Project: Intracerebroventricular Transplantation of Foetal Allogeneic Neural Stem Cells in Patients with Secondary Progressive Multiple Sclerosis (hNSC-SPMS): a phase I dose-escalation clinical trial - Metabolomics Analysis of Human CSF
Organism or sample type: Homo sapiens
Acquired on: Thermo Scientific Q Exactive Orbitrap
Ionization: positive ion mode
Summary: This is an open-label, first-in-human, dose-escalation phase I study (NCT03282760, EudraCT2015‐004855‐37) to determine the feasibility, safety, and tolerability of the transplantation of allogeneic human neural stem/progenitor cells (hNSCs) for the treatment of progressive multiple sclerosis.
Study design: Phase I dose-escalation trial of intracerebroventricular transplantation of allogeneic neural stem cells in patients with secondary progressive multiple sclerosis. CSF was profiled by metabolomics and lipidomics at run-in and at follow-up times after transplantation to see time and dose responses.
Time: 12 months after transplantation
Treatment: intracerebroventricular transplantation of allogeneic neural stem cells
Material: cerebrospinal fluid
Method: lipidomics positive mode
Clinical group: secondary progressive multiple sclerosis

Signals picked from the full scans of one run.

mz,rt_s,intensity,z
399.3465,80,4.3e4,-
204.9933,80,3.5e4,-
426.9869,80,3.5e4,-
431.0036,80,3.4e4,-
368.0717,80,2.7e4,-
143.0357,80,2.4e4,-
135.0804,80,2.1e4,-
241.0858,81,1.8e5,-
269.2111,81,4.4e4,-
597.2004,81,4.4e4,-
512.4154,81,4.2e4,-
160.0454,81,3.6e4,-
286.0783,81,3.4e4,-
290.2688,81,3.1e4,-
305.1094,81,2.9e4,-
218.1751,81,2.5e4,-
162.0664,81,2.5e4,-
496.3393,82,1.1e5,-
486.0945,82,7.6e4,-
411.0097,82,6.4e4,-
521.1362,82,4.8e4,-
671.2179,82,4.7e4,-
221.0869,82,4.5e4,-
204.0901,82,4.5e4,-
248.0048,82,4.4e4,-
198.9889,82,3.4e4,-
243.1190,82,3.4e4,-
262.1496,82,3.3e4,-
144.0324,82,2.9e4,-
168.1130,82,2.7e4,-
157.0971,82,2.5e4,-
148.1331,82,2.4e4,-
155.1178,82,2.3e4,-
367.0701,84,7.1e4,-
468.3891,84,4.7e4,-
301.1405,84,4.6e4,-
274.2739,84,3.9e4,-
284.2949,84,3.9e4,-
187.1441,84,3.0e4,-
281.9517,85,3.4e4,-
390.0169,85,2.7e4,-
342.0711,86,5.8e4,-
346.1258,86,3.4e4,-
561.1101,88,2.3e5,1
521.1178,88,1.8e5,1
447.0990,88,1.6e5,1
556.1541,88,1.6e5,-
487.0923,88,1.3e5,1
597.1804,88,1.3e5,-
577.0840,88,1.1e5,-
522.3553,88,9.0e4,-
465.1096,88,6.1e4,-
503.0657,88,5.5e4,-
399.2503,88,5.4e4,-
209.0809,88,4.0e4,-
593.1569,88,3.9e4,-
762.1788,88,3.3e4,-
503.1065,88,3.3e4,-
328.0907,88,3.2e4,-
285.2422,89,2.4e5,-
385.2431,89,1.7e5,-
669.2207,89,1.1e5,-
395.2259,89,4.9e4,-
471.2138,89,3.3e4,-
210.1201,89,3.0e4,-
139.1229,89,2.6e4,-
618.1006,90,1.6e5,-
434.1386,90,7.4e4,-
479.3195,90,5.7e4,-
545.1200,92,2.5e5,-
546.1213,92,1.6e5,-
523.0680,92,1.4e5,-
147.0625,92,1.2e5,-
634.1507,92,1.0e5,-
633.1503,92,9.4e4,-
185.0857,92,9.0e4,-
286.9885,92,8.2e4,-
205.0859,92,5.9e4,-
230.2476,92,5.1e4,-
203.0875,92,4.6e4,-
308.0255,94,2.8e5,-
253.0161,94,2.8e5,-
194.0298,94,2.7e5,-
265.0892,94,2.7e5,-
170.0341,94,2.6e5,-
192.9794,94,2.6e5,-
177.1255,94,2.5e5,-
193.0501,94,2.3e5,-
266.0868,94,2.3e5,-
357.0498,94,2.3e5,1
243.0710,94,2.3e5,-
125.1003,94,2.3e5,-
288.0784,94,2.1e5,-
254.0139,94,2.0e5,-
253.9963,94,2.0e5,-
496.1704,94,1.6e5,-
134.6395,94,1.5e5,-
289.0761,94,1.4e5,-
345.1021,94,1.4e5,-
370.9004,94,1.4e5,-
208.0399,94,1.3e5,-
290.0582,94,1.3e5,-
438.6132,94,1.3e5,-
178.4752,94,1.1e5,-
206.0438,94,1.1e5,-
194.0704,94,1.0e5,-
234.0067,94,1.0e5,-
255.1076,94,1.0e5,-
329.0354,94,1.0e5,-
344.0881,94,9.6e4,-
339.0924,94,8.5e4,-
231.9800,94,8.5e4,-
291.0379,94,8.3e4,-
291.0559,94,7.8e4,-
177.1016,94,7.4e4,-
273.0447,94,7.2e4,-
158.0488,94,6.5e4,-
173.1284,94,6.4e4,-
268.0664,94,5.0e4,-
287.0965,95,2.7e5,-
472.1026,95,2.3e5,-
270.0682,95,1.7e5,-
473.0994,95,1.7e5,-
271.0655,95,1.7e5,-
268.0888,95,1.6e5,-
235.1178,95,1.6e5,-
247.0118,95,1.2e5,-
286.0090,95,1.2e5,-
272.0477,95,1.1e5,-
632.1903,95,9.3e4,-
268.0342,95,9.1e4,-
176.0192,95,7.2e4,-
705.2109,95,6.8e4,-
254.1273,95,6.8e4,-
308.1160,95,6.6e4,-
437.2719,95,5.8e4,-
255.2316,95,5.5e4,-
357.2998,96,2.6e5,1
339.2889,96,1.3e5,-
295.1754,96,1.0e5,-
265.2522,96,8.3e4,-
158.9724,96,5.6e4,-
128.1071,96,4.6e4,-
435.0544,97,2.4e5,-
361.0073,97,2.2e5,-
185.0821,97,1.6e5,-
239.0759,97,1.3e5,-
473.0814,97,1.3e5,-
238.0780,97,1.3e5,-
397.2927,97,1.2e5,-
401.0752,97,1.1e5,-
382.0437,97,1.1e5,-
489.0584,97,1.0e5,-
466.1036,97,8.7e4,-
326.9653,97,8.3e4,-
344.9760,97,6.8e4,-
419.0851,97,6.4e4,-
375.0591,97,5.5e4,-
383.0466,97,5.4e4,-
373.2944,99,2.7e5,-
449.0788,99,2.5e5,1
589.3270,99,1.7e5,-
411.2504,99,1.4e5,-
531.2738,99,1.2e5,-
471.0600,99,1.1e5,-
431.3478,99,1.0e5,-
482.1360,99,1.0e5,-
448.1850,99,6.6e4,-
419.2619,99,5.7e4,-
461.2889,99,4.4e4,-
332.3309,100,1.4e5,-
390.3207,100,1.3e5,-
241.0358,100,4.8e4,-
423.2138,100,4.6e4,-
269.2472,100,4.3e4,-
413.2657,101,5.4e4,-
367.0702,101,4.9e4,-
371.3154,101,3.2e4,-
387.3100,102,2.0e5,-
389.0149,102,5.4e4,-
264.1718,102,4.6e4,-
600.4672,102,3.7e4,-
635.1285,104,2.6e5,1
595.1363,104,1.5e5,1
651.1021,104,1.4e5,-
556.4419,104,7.0e4,-
344.9847,104,6.7e4,-
452.3942,104,4.8e4,-
361.1015,104,3.6e4,-
447.0997,105,1.4e5,-
512.4153,105,6.0e4,-
299.2575,105,5.6e4,-
303.0774,105,5.3e4,-
404.9924,105,4.0e4,-
561.1102,106,1.5e5,-
704.2116,106,1.2e5,-
468.3891,106,8.1e4,-
195.1227,106,5.7e4,-
297.2784,106,5.4e4,-
521.1177,107,2.2e5,-
496.3401,107,1.2e5,-
331.2836,109,2.7e5,-
413.2747,109,2.5e5,-
133.0129,109,2.0e5,-
325.0225,109,1.2e5,-
132.1383,110,1.4e5,-
614.4823,110,8.8e4,-
326.3784,110,8.3e4,-
267.9901,110,7.2e4,-
228.1593,110,5.9e4,-
211.1439,110,5.0e4,-
209.2011,110,3.5e4,-
522.3550,111,1.0e5,-
204.0899,111,5.2e4,-
168.1019,111,5.0e4,-
422.1335,112,1.9e5,-
482.4040,112,1.1e5,-
251.1635,112,9.4e4,-
570.4576,112,7.4e4,-
218.0700,112,6.6e4,-
201.0628,112,5.7e4,-
279.1479,112,4.8e4,-
167.1542,112,4.6e4,-
303.2527,113,1.7e5,-
385.2432,113,1.7e5,-
265.0189,113,1.6e5,-
632.1522,113,1.3e5,-
247.0117,113,6.2e4,-
212.0807,115,2.9e5,-
230.9805,115,2.8e5,-
152.0235,115,2.7e5,-
266.0692,115,2.7e5,-
303.0547,115,2.5e5,-
252.0348,115,2.5e5,-
133.0134,115,2.3e5,-
252.1481,115,2.1e5,-
287.0966,115,2.1e5,-
177.1252,115,2.1e5,-
192.9798,115,2.0e5,-
213.0783,115,2.0e5,-
230.9980,115,1.9e5,-
288.0790,115,1.9e5,-
153.0208,115,1.9e5,-
193.0502,115,1.8e5,-
268.9969,115,1.7e5,-
170.0342,115,1.7e5,-
308.0257,115,1.6e5,-
253.9964,115,1.6e5,-
248.9881,115,1.6e5,-
153.0032,115,1.5e5,-
235.1178,115,1.5e5,-
342.0168,115,1.4e5,-
253.0167,115,1.4e5,-
176.9849,115,1.4e5,-
208.0399,115,1.4e5,-
134.6392,115,1.4e5,-
194.0298,115,1.3e5,-
269.9775,115,1.3e5,-
462.8514,115,1.2e5,-
248.9815,115,1.2e5,-
438.6124,115,1.1e5,-
345.0674,115,1.1e5,-
329.0354,115,1.1e5,-
159.0327,115,1.1e5,-
270.9752,115,1.1e5,-
178.4753,115,1.1e5,-
291.0559,115,9.8e4,-
327.0567,115,9.8e4,-
523.2049,115,9.4e4,-
271.0656,115,9.4e4,-
339.0927,115,9.4e4,-
234.0066,115,9.2e4,-
194.0704,115,9.1e4,-
290.0578,115,8.5e4,-
171.0313,115,8.3e4,-
344.0871,115,8.3e4,-
203.0763,115,7.0e4,-
206.0437,115,6.6e4,-
177.1014,115,6.5e4,-
221.0847,115,6.3e4,-
357.0488,116,2.0e5,1
265.0891,116,1.8e5,-
289.0760,116,1.5e5,-
535.1998,116,1.4e5,-
522.2043,116,1.3e5,-
268.0891,116,1.0e5,-
451.0747,116,7.3e4,-
705.1907,117,2.8e5,1
709.1473,117,2.6e5,-
526.0947,117,8.6e4,3
269.0865,117,5.8e4,-
360.0271,118,2.5e5,-
605.1779,118,2.5e5,1
487.1472,118,2.3e5,-
401.0754,118,2.2e5,-
433.0837,118,1.9e5,-
361.0249,118,1.8e5,-
745.2180,118,1.8e5,1
382.0436,118,1.7e5,-
344.9766,118,1.6e5,-
343.0145,118,1.5e5,-
324.9856,118,1.4e5,-
627.1595,118,1.2e5,-
635.1279,118,1.1e5,-
567.1019,118,9.8e4,-
438.3787,118,8.0e4,-
238.0779,120,2.0e5,-
433.0470,120,1.2e5,-
491.1254,120,1.2e5,-
419.0849,120,9.6e4,-
589.3272,121,2.2e5,-
471.0597,121,1.6e5,-
531.2742,121,1.4e5,-
466.1041,121,1.3e5,-
412.0935,121,5.5e4,-
423.2140,121,4.8e4,-
655.1326,123,2.7e5,-
643.2110,123,2.5e5,-
653.1202,123,1.6e5,-
540.4465,123,8.3e4,-
185.0856,123,7.0e4,-
149.0232,124,1.7e5,-
310.3102,124,1.0e5,-
452.3941,124,9.1e4,-
496.4205,126,8.0e4,-
542.1019,126,6.5e4,-
332.1192,126,4.1e4,-
204.0899,127,4.8e4,-
168.1018,127,4.0e4,-
297.2783,127,4.0e4,-
778.2096,128,2.0e5,-
659.2878,128,1.6e5,-
819.2362,128,1.3e5,-
597.1146,128,1.0e5,-
341.3055,128,8.6e4,-
299.2574,128,6.2e4,-
478.3882,129,1.7e5,-
554.5430,129,1.7e5,1
393.2907,129,1.6e5,-
619.1400,129,1.6e5,-
226.0463,129,1.6e5,-
210.9907,129,1.4e5,-
553.8206,129,1.2e5,-
563.1650,129,1.2e5,-
336.3262,129,8.6e4,-
248.9817,129,7.7e4,-
370.8975,131,2.7e5,-
554.5342,131,1.4e5,1
287.0968,131,1.4e5,-
147.0624,131,1.4e5,-
610.2387,131,1.3e5,-
612.2167,131,1.2e5,-
339.0388,131,1.2e5,-
226.0642,131,8.7e4,-
343.0492,131,8.0e4,-
354.3357,131,6.9e4,-
597.0871,131,6.8e4,-
242.0785,131,6.7e4,-
283.0393,131,6.5e4,-
250.9673,131,5.3e4,-
210.0841,131,5.2e4,-
244.1026,131,5.0e4,-
475.0027,132,2.3e5,-
655.1942,132,2.0e5,-
507.0655,132,1.2e5,-
491.0352,132,1.2e5,-
572.1496,133,8.9e4,-
685.1868,134,2.1e5,-
644.1890,135,1.1e5,-
522.2039,137,2.3e5,-
238.0780,137,2.3e5,-
181.0711,137,2.0e5,-
498.1674,137,1.8e5,-
239.0760,137,1.8e5,-
515.1027,137,1.8e5,-
506.0873,137,1.6e5,-
163.0604,137,1.2e5,-
526.0957,137,1.1e5,-
311.0976,137,9.5e4,-
710.1477,137,7.2e4,-
489.0551,137,7.0e4,-
321.3153,137,5.4e4,-
688.1600,138,2.6e5,-
545.0801,138,1.8e5,1
360.3238,138,1.1e5,-
228.1957,138,1.1e5,-
374.0795,138,9.0e4,-
379.2819,138,5.7e4,-
401.0755,140,2.9e5,1
561.0985,140,2.8e5,1
605.1779,140,2.7e5,1
947.2343,140,2.2e5,-
948.2353,140,2.2e5,1
344.9764,140,2.2e5,-
357.0500,140,2.1e5,-
523.0688,140,2.0e5,-
475.1853,140,2.0e5,-
695.0948,140,1.9e5,1
382.0438,140,1.8e5,-
567.1179,140,1.7e5,-
